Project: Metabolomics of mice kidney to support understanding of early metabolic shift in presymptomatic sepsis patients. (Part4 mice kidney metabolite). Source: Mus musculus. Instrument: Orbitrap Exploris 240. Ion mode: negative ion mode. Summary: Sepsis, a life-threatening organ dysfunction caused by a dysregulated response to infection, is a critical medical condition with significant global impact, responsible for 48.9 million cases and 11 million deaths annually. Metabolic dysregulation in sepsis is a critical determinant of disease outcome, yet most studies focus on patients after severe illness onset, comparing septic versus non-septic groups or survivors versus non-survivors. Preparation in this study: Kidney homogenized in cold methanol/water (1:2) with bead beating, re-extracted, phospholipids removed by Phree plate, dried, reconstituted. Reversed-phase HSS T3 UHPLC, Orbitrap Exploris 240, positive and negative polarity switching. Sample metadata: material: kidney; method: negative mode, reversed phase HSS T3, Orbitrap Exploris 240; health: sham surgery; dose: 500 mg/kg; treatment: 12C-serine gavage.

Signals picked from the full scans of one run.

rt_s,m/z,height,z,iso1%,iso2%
334,297.978,5.2e4,-,-,-
334,282.007,5.1e4,-,-,-
335,418.039,4.3e5,-,-,-
335,265.004,4.3e5,-,-,-
335,467.933,3.1e5,1,27,-
335,408.174,2.9e5,-,-,-
335,497.062,2.5e5,-,-,-
335,426.072,2.3e5,-,-,-
335,583.118,2.2e5,-,-,-
335,661.135,2.2e5,-,-,-
335,318.010,1.9e5,-,-,-
335,312.951,1.7e5,-,-,-
335,421.044,1.7e5,-,-,-
335,254.976,1.6e5,-,-,-
335,431.076,1.4e5,-,-,-
335,377.989,1.2e5,-,-,-
335,302.172,1.2e5,-,-,-
335,374.049,1.1e5,-,-,-
335,420.034,1.1e5,-,-,-
335,455.932,1.0e5,-,-,-
335,280.041,9.5e4,-,-,-
335,441.045,9.4e4,-,-,-
335,232.059,9.2e4,-,-,-
335,322.979,9.2e4,-,-,-
335,472.077,8.4e4,-,-,-
335,297.939,7.8e4,-,-,-
335,316.963,7.7e4,-,-,-
335,575.006,7.3e4,-,-,-
335,326.992,6.9e4,-,-,-
335,308.007,6.8e4,-,-,-
335,421.927,6.4e4,-,-,-
335,210.027,6.1e4,-,-,-
335,314.948,5.5e4,-,-,-
335,542.061,3.5e5,1,23,-
335,511.108,3.4e5,-,-,-
335,496.055,2.2e5,-,-,-
335,244.130,1.4e5,-,-,-
335,367.961,1.4e5,-,-,-
335,501.080,1.3e5,-,-,-
335,354.999,1.1e5,-,-,-
335,532.032,8.0e4,-,-,-
335,306.999,7.7e4,-,-,-
336,392.035,2.7e5,-,-,-
336,298.966,2.6e5,-,-,-
336,382.006,2.2e5,1,13,38
336,288.937,1.5e5,-,-,-
336,376.981,1.5e5,-,-,-
336,371.977,1.3e5,-,-,-
336,641.376,1.2e5,2,81,-
336,290.934,8.8e4,-,-,-
336,300.963,8.7e4,-,-,-
336,422.987,8.7e4,-,-,-
336,359.230,7.6e4,-,-,-
336,324.913,7.2e4,-,-,-
336,321.972,7.1e4,-,-,-
336,366.953,6.7e4,-,-,-
336,373.974,6.3e4,-,-,-
336,326.911,5.9e4,-,-,-
336,630.866,5.3e4,-,-,-
337,137.899,2.6e5,-,-,-
337,188.986,1.7e5,-,-,-
337,415.231,1.1e5,-,-,-
337,286.177,1.1e5,-,-,-
337,133.907,5.1e4,-,-,-
337,258.146,2.6e5,1,12,-
337,304.097,1.2e5,-,-,-
337,197.890,9.2e4,-,-,-
337,257.914,7.9e4,-,-,-
338,201.124,4.1e5,-,-,-
338,127.870,3.5e5,-,-,-
338,126.881,2.8e5,-,-,-
338,183.848,2.0e5,-,-,-
338,128.878,2.0e5,-,-,-
338,172.868,1.9e5,-,-,-
338,238.858,1.1e5,-,-,-
338,248.887,9.3e4,-,-,-
338,153.900,9.2e4,-,-,-
338,163.847,8.1e4,-,-,-
338,129.867,6.5e4,-,-,-
338,336.018,6.3e4,-,-,-
338,148.879,6.0e4,-,-,-
338,325.990,6.0e4,-,-,-
338,346.047,5.3e4,-,-,-
339,170.871,2.5e5,-,-,-
339,207.931,1.8e5,-,-,-
339,187.861,1.5e5,-,-,-
339,185.845,1.3e5,-,-,-
339,686.349,1.2e5,-,-,-
339,216.981,9.5e4,-,-,-
339,210.885,5.1e4,-,-,-
340,168.836,8.3e4,-,-,-
340,354.144,6.2e4,-,-,-
340,432.160,6.0e4,-,-,-
340,424.058,1.6e5,-,-,-
340,317.126,1.4e5,-,-,-
340,239.053,1.3e5,-,-,-
340,404.000,1.2e5,1,39,53
340,414.029,1.2e5,-,-,-
340,339.838,6.6e4,-,-,-
341,379.060,8.1e4,-,-,-
341,344.182,5.4e4,-,-,-
342,187.109,3.0e5,-,-,-
342,306.008,1.7e5,-,-,-
342,316.036,1.3e5,-,-,-
342,341.984,9.9e4,-,-,-
342,411.165,8.8e4,-,-,-
342,343.981,7.7e4,-,-,-
342,331.113,6.1e4,-,-,-
342,308.005,6.1e4,-,-,-
342,360.177,5.8e4,-,-,-
342,375.188,5.6e4,-,-,-
342,272.162,5.3e4,-,-,-
342,748.436,1.4e5,1,41,-
342,189.858,1.1e5,-,-,-
342,492.247,6.2e4,-,-,-
343,258.916,7.6e4,-,-,-
343,172.830,7.4e4,-,-,-
343,265.851,5.7e4,-,-,-
344,217.866,3.6e5,-,-,-
344,207.837,2.2e5,-,-,-
344,219.845,2.1e5,-,-,-
344,205.840,2.0e5,-,-,-
344,346.162,1.9e5,-,-,-
344,211.918,1.9e5,-,-,-
344,221.843,1.4e5,-,-,-
344,332.183,1.4e5,-,-,-
344,170.833,1.4e5,-,-,-
344,231.135,1.3e5,-,-,-
344,167.928,9.8e4,-,-,-
344,231.871,8.8e4,-,-,-
344,161.850,8.4e4,-,-,-
344,316.188,7.8e4,-,-,-
344,197.808,7.4e4,-,-,-
344,240.855,7.1e4,-,-,-
344,257.819,7.0e4,-,-,-
344,219.863,6.5e4,-,-,-
344,213.915,6.3e4,-,-,-
344,541.263,5.9e4,-,-,-
344,238.875,5.9e4,-,-,-
344,195.811,5.9e4,-,-,-
344,199.899,5.4e4,-,-,-
344,223.902,5.4e4,-,-,-
344,201.889,5.3e4,-,-,-
344,229.874,2.3e5,-,-,-
344,197.902,1.2e5,-,-,-
344,256.955,1.2e5,-,-,-
344,134.988,8.7e4,-,-,-
344,255.822,7.6e4,-,-,-
344,209.834,7.2e4,-,-,-
344,389.052,6.9e4,-,-,-
345,712.473,2.0e5,-,-,-
345,338.136,1.2e5,-,-,-
345,131.035,1.1e5,-,-,-
345,149.887,9.6e4,-,-,-
345,248.904,6.0e4,-,-,-
345,217.017,5.6e4,-,-,-
346,371.266,1.8e5,-,-,-
346,385.162,1.2e5,-,-,-
346,620.378,5.7e4,-,-,-
346,279.135,3.1e5,-,-,-
346,857.437,8.1e4,-,-,-
346,144.923,7.2e4,-,-,-
347,593.311,2.1e5,2,47,-
347,380.942,1.3e5,-,-,-
347,329.998,1.0e5,-,-,-
347,402.979,8.9e4,-,-,-
347,346.962,6.2e4,-,-,-
347,277.119,5.5e4,-,-,-
348,281.099,3.9e5,-,-,-
348,272.023,3.6e5,-,-,-
348,709.236,3.3e5,-,-,-
348,317.020,3.2e5,-,-,-
348,194.046,3.2e5,1,9,-
348,318.029,2.9e5,-,-,-
348,288.067,1.9e5,-,-,-
348,286.091,1.7e5,-,-,-
348,421.209,1.6e5,-,-,-
348,378.945,1.6e5,-,-,-
348,461.172,1.6e5,-,-,-
348,529.106,1.5e5,-,-,-
348,146.082,1.4e5,-,-,-
348,417.953,1.3e5,-,-,-
348,244.100,1.3e5,-,-,-
348,301.026,1.2e5,-,-,-
348,370.995,1.1e5,-,-,-
348,304.996,1.1e5,-,-,-
348,528.100,1.1e5,-,-,-
348,353.967,9.1e4,-,-,-
348,386.016,9.0e4,-,-,-
348,256.077,8.4e4,-,-,-
348,219.101,8.3e4,-,-,-
348,313.026,8.2e4,-,-,-
348,331.006,7.4e4,-,-,-
348,393.214,7.2e4,-,-,-
348,354.078,7.2e4,-,-,-
348,365.974,7.2e4,-,-,-
348,351.970,6.9e4,-,-,-
348,355.965,6.7e4,-,-,-
348,385.008,6.5e4,-,-,-
348,403.068,5.7e4,-,-,-
348,316.002,5.6e4,-,-,-
348,269.020,5.2e4,-,-,-
348,290.115,5.2e4,-,-,-
348,259.130,3.5e5,1,16,-
348,254.080,2.5e5,-,-,-
348,543.108,1.7e5,-,-,-
348,507.131,1.2e5,-,-,-
348,366.982,1.1e5,-,-,-
348,589.286,9.5e4,-,-,-
348,100.004,9.1e4,-,-,-
348,335.019,8.7e4,-,-,-
348,358.070,6.7e4,-,-,-
348,596.293,6.7e4,2,60,-
348,407.924,6.6e4,-,-,-
348,371.947,5.5e4,-,-,-
348,341.980,5.4e4,-,-,-
349,230.997,1.5e5,-,-,-
349,669.791,1.2e5,-,-,-
349,615.289,7.9e4,-,-,-
349,350.136,7.4e4,-,-,-
349,482.025,7.1e4,-,-,-
349,434.205,6.5e4,-,-,-
349,370.002,5.2e4,-,-,-
350,247.112,2.9e5,-,-,-
350,272.162,1.0e5,-,-,-
350,358.198,2.8e5,-,-,-
350,286.177,1.0e5,-,-,-
351,245.114,2.4e5,-,-,-
351,205.840,1.3e5,-,-,-
351,332.031,1.1e5,-,-,-
351,227.104,1.0e5,-,-,-
351,355.986,8.1e4,-,-,-
351,366.016,8.0e4,-,-,-
351,130.087,5.8e4,-,-,-
351,473.187,5.1e4,-,-,-
352,549.235,1.6e5,1,24,-
352,512.213,1.4e5,-,-,-
352,371.230,7.5e4,-,-,-
352,344.183,7.4e4,-,-,-
352,473.147,7.3e4,-,-,-
352,476.237,6.3e4,-,-,-
352,157.135,6.2e4,-,-,-
352,509.124,5.8e4,-,-,-
352,327.986,3.5e5,-,-,-
352,492.145,2.6e5,-,-,-
352,301.049,2.1e5,-,-,-
352,291.021,1.8e5,-,-,-
352,300.041,1.6e5,-,-,-
352,326.997,1.6e5,-,-,-
352,269.112,1.0e5,-,-,-
352,328.994,9.4e4,-,-,-
352,290.013,9.1e4,-,-,-
352,317.093,8.2e4,-,-,-
352,303.050,8.1e4,-,-,-
352,446.980,8.0e4,-,-,-
352,494.141,7.8e4,-,-,-
352,344.051,6.9e4,-,-,-
352,369.036,5.8e4,-,-,-
352,404.005,5.7e4,-,-,-
352,414.034,5.7e4,-,-,-
353,288.157,9.0e4,-,-,-
353,233.097,6.2e4,-,-,-
354,320.023,3.9e5,-,-,-
354,330.052,3.7e5,-,-,-
354,356.000,2.2e5,1,28,59
354,128.878,2.1e5,-,-,-
354,345.128,2.0e5,-,-,-
354,338.149,1.6e5,-,-,-
354,416.165,1.6e5,-,-,-
354,500.284,1.4e5,-,-,-
354,304.130,1.3e5,-,-,-
354,322.020,1.2e5,-,-,-
354,331.060,1.0e5,-,-,-
354,321.031,6.7e4,-,-,-
354,299.123,5.9e4,-,-,-
354,520.289,1.7e5,1,27,-
354,724.820,1.0e5,2,86,-
355,127.870,2.6e5,-,-,-
355,211.918,1.7e5,-,-,-
355,459.171,1.7e5,-,-,-
355,219.845,1.6e5,-,-,-
355,239.903,1.6e5,-,-,-
355,677.332,1.5e5,2,71,-
355,279.084,1.1e5,-,-,-
355,381.155,1.1e5,-,-,-
355,248.887,1.1e5,-,-,-
355,167.928,9.9e4,-,-,-
355,197.902,9.8e4,-,-,-
355,231.871,8.9e4,-,-,-
355,318.110,7.0e4,-,-,-
355,257.913,6.8e4,-,-,-
355,243.890,5.9e4,-,-,-
355,329.183,5.8e4,-,-,-
355,443.176,5.2e4,-,-,-
356,215.869,4.1e5,-,-,-
356,125.873,3.7e5,-,-,-
356,217.866,2.7e5,-,-,-
356,229.874,2.2e5,-,-,-
356,137.899,1.9e5,-,-,-
356,172.868,1.6e5,-,-,-
356,207.837,1.3e5,-,-,-
356,221.842,1.2e5,-,-,-
356,193.877,9.2e4,-,-,-
356,564.279,6.7e4,-,-,-
356,172.991,1.8e5,-,-,-
356,497.237,1.6e5,-,-,-
356,343.130,1.0e5,-,-,-
356,358.198,7.2e4,-,-,-
356,711.284,7.0e4,-,-,-
356,784.432,6.5e4,-,-,-
356,762.414,6.5e4,2,102,-
357,364.049,4.0e5,1,15,33
357,354.020,2.4e5,-,-,-
357,356.017,1.6e5,-,-,-
357,253.119,1.4e5,-,-,-
357,345.178,1.2e5,-,-,-
357,826.935,1.1e5,2,92,-
357,533.346,9.6e4,-,-,-
357,769.404,5.9e4,-,-,-
357,891.454,5.4e4,2,57,-
357,386.204,5.2e4,-,-,-
358,374.078,4.1e5,1,15,-
358,311.107,1.4e5,1,17,-
358,355.028,1.3e5,-,-,-
358,329.081,1.0e5,-,-,-
358,319.052,9.8e4,-,-,-
358,372.944,9.5e4,-,-,-
358,374.940,7.9e4,-,-,-
358,382.972,7.6e4,-,-,-
358,357.025,7.1e4,-,-,-
358,459.319,6.3e4,-,-,-
358,286.177,6.3e4,-,-,-
358,297.143,5.9e4,-,-,-
358,134.047,5.1e4,-,-,-
358,678.278,2.3e5,1,33,-
358,294.084,1.2e5,-,-,-
358,248.079,1.2e5,-,-,-
358,422.193,7.4e4,-,-,-
358,393.002,6.8e4,-,-,-
358,362.071,6.5e4,-,-,-
358,284.056,5.9e4,-,-,-
359,241.119,1.2e5,-,-,-
359,373.123,1.1e5,-,-,-
359,358.047,1.0e5,-,-,-
359,707.840,9.3e4,2,92,-
359,281.112,9.2e4,-,-,-
359,332.146,8.9e4,-,-,-
359,865.383,7.1e4,1,53,40
359,348.018,6.5e4,-,-,-
360,330.204,1.6e5,-,-,-
360,868.413,1.6e5,2,103,-
360,641.345,1.2e5,2,69,-
360,138.907,9.7e4,-,-,-
360,313.049,9.4e4,-,-,-
360,974.503,9.3e4,-,-,-
360,494.226,7.4e4,-,-,-
360,460.224,5.6e4,-,-,-
361,723.269,8.8e4,-,-,-
361,393.191,7.9e4,-,-,-
361,344.031,7.7e4,-,-,-
361,471.207,7.4e4,-,-,-
362,300.193,2.3e5,1,15,-
362,414.186,1.2e5,1,15,-
362,230.997,1.1e5,-,-,-
362,130.087,1.1e5,-,-,-
362,332.125,8.4e4,-,-,-
362,267.096,7.7e4,-,-,-
362,947.508,6.2e4,-,-,-
362,345.039,5.9e4,-,-,-
362,299.034,5.1e4,-,-,-
362,651.782,1.0e5,2,84,-
362,361.155,7.4e4,-,-,-
362,315.167,6.9e4,-,-,-
363,408.077,3.1e5,1,14,-
363,371.230,2.7e5,1,18,-
363,227.140,2.0e5,-,-,-
363,264.957,1.5e5,-,-,-
363,254.928,1.2e5,1,15,63
363,319.983,1.1e5,-,-,-
363,274.986,1.1e5,-,-,-
363,309.955,8.8e4,-,-,-
364,319.098,1.7e5,-,-,-
364,347.089,1.3e5,-,-,-
364,321.985,1.2e5,-,-,-
364,817.433,1.1e5,-,-,-
364,449.252,1.0e5,-,-,-
364,332.014,8.6e4,-,-,-
364,318.167,7.6e4,-,-,-
364,428.044,7.1e4,-,-,-
364,199.109,6.7e4,-,-,-
364,373.173,5.9e4,-,-,-
364,370.121,5.5e4,-,-,-
364,357.961,5.2e4,-,-,-
364,584.758,3.5e5,2,67,-
364,467.263,3.2e5,-,-,-
364,407.143,1.5e5,-,-,-
364,339.992,1.3e5,-,-,-
364,350.021,1.3e5,-,-,-
364,365.096,1.2e5,-,-,-
364,438.073,1.1e5,-,-,-
